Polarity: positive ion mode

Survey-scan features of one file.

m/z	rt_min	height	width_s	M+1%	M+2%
892.197	5.27	1.9e1	2	-	-
112.961	5.27	1.2e1	3	-	-
145.928	5.27	1.1e1	3	-	-
158.006	5.28	2.4e1	9	-	-
830.183	5.28	1.8e1	5	-	-
114.974	5.28	1.3e1	6	-	-
757.214	5.29	2.4e1	4	-	-
1040.181	5.30	2.6e1	4	-	-
525.131	5.31	2.5e1	4	-	-
593.071	5.31	1.4e1	4	-	-
509.132	5.31	1.3e1	3	-	-
115.968	5.32	1.5e1	6	-	-
155.002	5.33	1.1e1	3	-	-
465.146	5.33	9.1e0	4	-	-
141.963	5.34	3.9e1	16	-	-
507.122	5.34	2.6e1	3	-	-
102.020	5.34	1.2e1	5	-	-
149.134	5.35	1.9e1	3	-	-
137.101	5.35	1.5e1	3	-	-
993.298	5.35	1.2e1	3	-	-
156.975	5.36	9.1e0	7	-	-
117.940	5.36	9.1e0	5	-	-
186.960	5.37	3.7e1	12	-	-
158.005	5.37	2.9e1	12	-	-
130.016	5.37	1.1e1	5	-	-
111.983	5.39	1.7e1	5	-	-
114.974	5.39	9.3e0	4	-	-
520.236	5.40	1.8e1	4	-	-
145.934	5.41	1.2e1	4	-	-
171.996	5.44	1.6e1	11	-	-
115.966	5.45	1.5e1	10	-	-
111.022	5.45	4.9e1	50	-	-
719.222	5.47	3.9e1	4	-	-
169.983	5.48	1.3e1	7	-	-
720.252	5.48	1.2e1	4	-	-
112.958	5.49	1.1e1	7	-	-
114.974	5.50	1.0e1	6	-	-
139.994	5.51	9.1e0	5	-	-
331.084	5.51	3.6e1	4	-	-
963.285	5.52	2.9e1	4	-	-
516.162	5.53	2.7e1	3	-	-
112.016	5.56	2.0e1	4	-	-
145.932	5.56	1.0e1	5	-	-
715.197	5.56	2.5e1	3	-	-
802.238	5.56	1.8e1	4	-	-
836.303	5.56	1.3e1	3	-	-
110.020	5.57	2.0e1	6	-	-
285.171	5.58	1.6e1	5	-	-
159.970	5.58	1.3e1	3	-	-
169.983	5.62	1.5e1	5	-	-
660.209	5.64	2.5e1	2	-	-
599.321	5.65	2.5e1	4	-	-
111.985	5.65	2.1e1	13	-	-
171.996	5.65	1.4e1	5	-	-
186.963	5.67	4.4e1	25	-	-
771.236	5.67	2.9e1	4	-	-
419.158	5.67	1.9e1	4	-	-
130.014	5.67	1.4e1	7	-	-
114.972	5.68	9.1e0	7	-	-
145.930	5.69	1.3e1	7	-	-
739.197	5.70	4.2e1	3	-	-
169.990	5.70	1.0e1	4	-	-
493.137	5.72	2.7e1	3	-	-
112.963	5.72	1.0e1	6	-	-
141.965	5.73	3.6e1	16	-	-
549.132	5.76	1.2e1	3	-	-
430.013	5.77	1.2e1	4	-	-
330.084	5.78	2.6e1	3	-	-
413.046	5.78	4.7e1	4	-	-
186.966	5.78	3.7e1	5	-	-
666.233	5.79	1.4e1	3	-	-
145.933	5.79	1.3e1	6	-	-
497.209	5.80	1.1e1	3	-	-
130.015	5.80	1.1e1	6	-	-
613.314	5.81	2.0e1	3	-	-
154.994	5.82	1.2e1	3	-	-
468.243	5.83	3.0e1	2	-	-
114.971	5.83	1.0e1	2	-	-
219.107	5.83	3.8e1	4	-	-
115.969	5.83	1.6e1	10	-	-
754.263	5.83	1.3e1	3	-	-
159.969	5.85	1.0e1	5	-	-
158.009	5.87	2.7e1	24	-	-
182.968	5.89	1.0e1	6	-	-
139.041	5.89	4.3e1	4	-	-
139.991	5.89	9.7e0	6	-	-
233.990	5.90	1.8e1	3	-	-
329.984	5.91	2.9e1	3	-	-
121.032	5.91	1.9e1	3	-	-
110.019	5.91	1.7e1	17	-	-
278.990	5.91	1.1e1	5	-	-
114.969	5.94	1.4e1	5	-	-
159.965	5.94	1.1e1	4	-	-
115.966	5.96	1.7e1	9	-	-
171.999	5.99	1.4e1	5	-	-
110.022	6.00	1.6e1	6	-	-
159.970	6.00	1.4e1	7	-	-
156.973	6.01	1.7e1	8	-	-
145.936	6.01	1.4e1	7	-	-
422.230	6.02	9.1e0	4	-	-
